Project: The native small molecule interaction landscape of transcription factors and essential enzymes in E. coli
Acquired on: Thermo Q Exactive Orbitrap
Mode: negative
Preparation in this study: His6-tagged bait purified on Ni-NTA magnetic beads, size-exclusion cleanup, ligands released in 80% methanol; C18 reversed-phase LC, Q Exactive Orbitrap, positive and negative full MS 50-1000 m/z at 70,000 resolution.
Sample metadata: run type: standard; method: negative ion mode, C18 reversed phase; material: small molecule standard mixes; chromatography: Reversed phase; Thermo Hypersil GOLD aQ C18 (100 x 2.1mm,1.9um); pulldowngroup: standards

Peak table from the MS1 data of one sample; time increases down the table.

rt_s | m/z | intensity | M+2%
216 | 201.112 | 1.2e5 | -
217 | 313.035 | 5.1e5 | -
217 | 315.051 | 4.1e5 | -
217 | 314.044 | 1.7e5 | -
217 | 228.160 | 1.7e5 | -
217 | 368.879 | 1.4e5 | -
217 | 366.881 | 1.3e5 | -
218 | 267.066 | 4.3e5 | -
218 | 344.041 | 2.1e5 | -
218 | 341.142 | 2.1e5 | -
218 | 355.194 | 1.2e5 | -
219 | 219.066 | 3.0e6 | -
220 | 596.964 | 8.4e6 | 2
220 | 210.958 | 2.2e5 | -
220 | 190.026 | 2.1e5 | -
222 | 257.045 | 1.2e7 | 1
224 | 234.944 | 9.1e5 | -
224 | 265.147 | 8.4e5 | 4
224 | 224.938 | 5.7e5 | -
224 | 345.061 | 1.2e5 | -
225 | 174.576 | 7.2e5 | -
225 | 303.087 | 2.9e5 | -
225 | 220.965 | 2.5e5 | -
226 | 299.056 | 7.7e7 | 2
226 | 434.219 | 3.7e6 | 4
226 | 284.032 | 2.3e6 | 2
226 | 429.013 | 5.8e5 | -
226 | 177.072 | 4.1e5 | -
226 | 599.119 | 4.0e5 | -
226 | 410.853 | 3.5e5 | -
226 | 215.051 | 3.1e5 | -
226 | 401.018 | 2.7e5 | -
226 | 348.925 | 2.6e5 | -
226 | 413.036 | 2.2e5 | 93
226 | 512.965 | 1.6e5 | -
226 | 383.007 | 1.5e5 | -
226 | 484.971 | 1.3e5 | -
226 | 282.929 | 1.2e5 | -
227 | 216.605 | 2.4e6 | -
227 | 518.171 | 4.6e5 | -
227 | 248.960 | 3.6e5 | -
227 | 202.602 | 2.8e5 | -
227 | 336.907 | 2.7e5 | -
227 | 456.201 | 2.6e5 | -
227 | 446.856 | 2.2e5 | -
227 | 389.222 | 2.2e5 | -
227 | 394.876 | 1.8e5 | -
227 | 504.192 | 1.7e5 | -
227 | 355.158 | 1.5e5 | -
227 | 190.026 | 1.5e5 | -
227 | 462.833 | 1.3e5 | -
227 | 160.573 | 1.2e5 | -
228 | 297.153 | 2.2e6 | 6
228 | 253.083 | 1.2e5 | -
229 | 329.066 | 1.7e6 | 3
229 | 266.082 | 1.6e5 | -
230 | 213.149 | 8.9e5 | -
230 | 362.130 | 1.2e5 | -
231 | 314.043 | 3.4e5 | -
232 | 250.919 | 1.9e5 | -
232 | 242.176 | 1.8e6 | -
232 | 225.149 | 1.7e5 | -
232 | 506.822 | 1.6e5 | -
232 | 326.128 | 1.3e5 | -
233 | 305.081 | 6.9e5 | -
233 | 246.962 | 4.6e5 | -
233 | 213.055 | 2.2e5 | -
233 | 267.066 | 1.4e5 | -
234 | 323.186 | 2.0e5 | -
234 | 309.174 | 1.3e5 | -
234 | 257.082 | 1.2e5 | -
234 | 323.168 | 1.2e5 | -
235 | 327.217 | 1.2e5 | -
236 | 299.186 | 2.0e5 | -
237 | 311.168 | 5.1e6 | 5
238 | 325.201 | 4.3e5 | -
238 | 276.066 | 4.0e5 | -
238 | 346.926 | 1.6e5 | -
238 | 492.844 | 1.2e5 | -
240 | 227.165 | 2.4e5 | -
241 | 234.980 | 9.2e5 | -
241 | 232.982 | 1.6e5 | -
241 | 266.082 | 1.5e5 | -
241 | 350.922 | 1.2e5 | -
242 | 223.028 | 7.6e5 | -
242 | 362.904 | 5.0e5 | 73
242 | 239.059 | 3.3e5 | -
242 | 306.077 | 2.0e5 | -
242 | 273.066 | 1.9e5 | -
245 | 207.138 | 6.7e5 | -
245 | 215.165 | 1.6e5 | -
245 | 211.133 | 1.5e5 | -
246 | 325.184 | 5.5e6 | 5
247 | 221.154 | 2.0e6 | -
247 | 311.974 | 8.8e5 | -
247 | 220.146 | 4.5e5 | -
247 | 239.128 | 4.1e5 | -
247 | 195.138 | 3.0e5 | -
247 | 402.006 | 1.9e5 | -
247 | 361.150 | 1.3e5 | -
